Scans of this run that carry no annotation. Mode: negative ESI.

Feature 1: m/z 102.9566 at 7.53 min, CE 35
HIGH, 25-100%: 56.0319, 63.9714, 84.0436, 91.0198.

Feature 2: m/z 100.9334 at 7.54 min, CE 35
HIGH, 25-100%: 54.1953, 58.2979, 58.6540, 61.0587, 61.8445, 66.2860, 98.5344.

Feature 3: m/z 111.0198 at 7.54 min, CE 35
HIGH, 25-100%: 53.6859, 53.7849, 61.0693, 61.1906, 78.9585, 83.7888, 90.3703, 105.3805, 107.4536, 111.0195.

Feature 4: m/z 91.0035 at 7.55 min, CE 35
HIGH, 25-100%: 55.6354, 55.7194, 56.5008, 57.8034, 62.5991, 71.4028, 87.2916.

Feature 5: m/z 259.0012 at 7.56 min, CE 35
HIGH, 25-100%: 61.9879, 102.9485, 146.9380, 154.9921, 174.9983. MID, 5-25%: 90.0454, 101.9059, 135.0007, 143.0809, 170.9866, 191.9459.

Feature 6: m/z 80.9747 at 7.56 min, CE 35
HIGH, 25-100%: 50.0041, 55.4091, 63.6581, 70.5127.

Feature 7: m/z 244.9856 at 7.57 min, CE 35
HIGH, 25-100%: 180.9890. MID, 5-25%: 61.9879, 68.9954, 88.0838, 179.8572, 209.1800, 215.0228, 220.0702.

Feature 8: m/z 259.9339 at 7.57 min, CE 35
HIGH, 25-100%: 61.9881, 154.9920, 191.9460. MID, 5-25%: 67.0150, 79.8975, 95.9864, 154.0800, 157.9415, 170.9866, 174.9986, 223.8390.

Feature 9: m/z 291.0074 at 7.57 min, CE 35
HIGH, 25-100%: 116.9952, 166.9922, 186.9986, 207.0045. MID, 5-25%: 52.8954, 61.9879, 91.1191, 106.9743, 113.9564, 163.9408.

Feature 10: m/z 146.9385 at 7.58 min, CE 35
HIGH, 25-100%: 61.9881.

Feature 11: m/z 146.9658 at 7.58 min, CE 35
HIGH, 25-100%: 61.9881.

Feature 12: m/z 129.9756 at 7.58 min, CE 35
HIGH, 25-100%: 61.9881.

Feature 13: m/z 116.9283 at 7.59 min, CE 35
HIGH, 25-100%: 99.9255, 116.9282. MID, 5-25%: 59.0136, 73.0291, 98.9477.

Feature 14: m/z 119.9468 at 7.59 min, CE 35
HIGH, 25-100%: 61.9881. MID, 5-25%: 50.2747, 60.1711, 68.2396, 74.6818, 80.6399, 90.4961, 91.3393, 93.0175.

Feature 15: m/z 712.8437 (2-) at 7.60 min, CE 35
HIGH, 25-100%: 55.1065, 56.5110, 61.1570, 61.9879, 68.9449, 77.5073, 104.4398, 146.9655, 148.0522, 217.8035, 257.1664, 339.5667, 345.8275, 366.0596, 390.8318, 393.4536, 428.6695, 617.2172, 712.8436, 766.6178, 830.4872, 955.9688, 1016.6747, 1107.9697.

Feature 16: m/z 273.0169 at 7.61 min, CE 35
HIGH, 25-100%: 56.0524, 56.0580, 61.9879, 128.9955, 146.9655, 149.9874, 169.0076, 257.9387.

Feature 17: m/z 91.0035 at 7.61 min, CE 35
HIGH, 25-100%: 54.1019, 61.1408, 68.2625, 73.8067, 85.5120, 88.6412.

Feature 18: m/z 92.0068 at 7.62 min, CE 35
HIGH, 25-100%: 53.3824, 53.4256, 53.8124, 57.9307, 60.5349, 64.0286, 68.4217.

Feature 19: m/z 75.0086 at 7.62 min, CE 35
HIGH, 25-100%: 75.0083. MID, 5-25%: 65.6939, 66.5714, 72.2932.

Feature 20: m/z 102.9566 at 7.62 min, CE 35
HIGH, 25-100%: 55.6949, 56.0981, 57.5705, 58.5043, 58.7953, 60.1670, 80.9642.

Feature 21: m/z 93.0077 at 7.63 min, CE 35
HIGH, 25-100%: 52.7782, 52.8410, 53.0307, 53.5357, 54.3200, 58.4099, 65.7846, 66.3385, 77.4206, 86.1173.

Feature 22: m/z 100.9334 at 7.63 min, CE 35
HIGH, 25-100%: 56.8976, 57.0070, 70.0646, 80.9815.

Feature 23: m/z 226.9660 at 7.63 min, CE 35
HIGH, 25-100%: 92.9954, 102.9882, 130.9833, 142.9922, 158.9783, 162.9983. MID, 5-25%: 70.0400, 86.9933, 90.9695, 201.9805, 220.2124.

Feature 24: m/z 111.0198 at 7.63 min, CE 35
HIGH, 25-100%: 51.7599, 57.6499, 84.7301, 99.8756.

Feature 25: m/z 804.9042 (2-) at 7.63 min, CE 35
HIGH, 25-100%: 61.9880, 173.5436, 285.1921, 804.9043, 886.5632, 917.3491, 1065.3176, 1417.3584, 1579.4036. MID, 5-25%: 57.8160, 58.4874, 61.0296, 70.8454, 76.8602, 90.6125, 94.2907, 102.8307, 103.8881, 162.4517, 180.5802, 218.8531, 224.1436, 238.3275, 382.2125, 400.7641, 739.5698.

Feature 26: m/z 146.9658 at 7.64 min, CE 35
HIGH, 25-100%: 61.9881.

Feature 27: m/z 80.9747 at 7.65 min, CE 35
HIGH, 25-100%: 50.2298, 50.2971, 51.3953, 51.3967, 55.9493, 56.1471, 59.6110, 63.4568.

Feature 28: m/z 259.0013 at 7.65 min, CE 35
HIGH, 25-100%: 61.9879, 102.9485, 154.9921, 174.9983. MID, 5-25%: 58.9586, 73.0027, 123.0189, 146.9381, 146.9606, 170.9868, 195.0041.

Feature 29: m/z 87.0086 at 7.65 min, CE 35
HIGH, 25-100%: 58.4225, 58.4248, 60.9708, 66.2949, 67.3266, 69.0168, 81.1699.

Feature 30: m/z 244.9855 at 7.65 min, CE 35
HIGH, 25-100%: 180.9890. MID, 5-25%: 61.9879, 68.9952, 83.0206, 105.0502, 185.8287, 238.1615.

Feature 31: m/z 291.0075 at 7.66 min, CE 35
HIGH, 25-100%: 116.9952, 166.9923, 186.9986, 207.0045. MID, 5-25%: 61.9880, 92.9952, 153.9126, 164.1121, 234.9378.

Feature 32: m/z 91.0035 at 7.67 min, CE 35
HIGH, 25-100%: 55.3969, 61.9409, 79.7141, 80.4093, 86.1585, 91.0011.

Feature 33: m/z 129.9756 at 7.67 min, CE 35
HIGH, 25-100%: 61.9881.

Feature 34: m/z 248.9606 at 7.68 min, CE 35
HIGH, 25-100%: 112.9852. MID, 5-25%: 75.1069. LOW, 0-5%: 88.1239, 155.8033, 174.0430, 192.1140.

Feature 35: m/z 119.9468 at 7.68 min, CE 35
HIGH, 25-100%: 61.9880. MID, 5-25%: 97.8560, 100.0586. LOW, 0-5%: 56.0362, 59.0694.

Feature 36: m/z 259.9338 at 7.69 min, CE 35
HIGH, 25-100%: 61.9881, 87.9983, 89.0061, 154.9920, 191.9456. MID, 5-25%: 70.0238, 128.1409, 156.0414, 163.9512, 174.9986.

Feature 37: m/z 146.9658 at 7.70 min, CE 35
HIGH, 25-100%: 61.9881.

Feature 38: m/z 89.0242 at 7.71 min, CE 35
HIGH, 25-100%: 89.0241. MID, 5-25%: 50.4288, 53.3526, 57.0567, 66.5352, 79.8376, 87.4043.

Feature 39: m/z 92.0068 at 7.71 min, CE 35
HIGH, 25-100%: 81.8401, 86.1680.

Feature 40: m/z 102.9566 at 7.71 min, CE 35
HIGH, 25-100%: 52.7391, 69.6386, 78.9244.

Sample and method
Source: Vibrio cholerae
Instrument: Thermo Fusion Orbitrap
Strain: N16961 background
Method: rp neg
Material: bacterial cells
Run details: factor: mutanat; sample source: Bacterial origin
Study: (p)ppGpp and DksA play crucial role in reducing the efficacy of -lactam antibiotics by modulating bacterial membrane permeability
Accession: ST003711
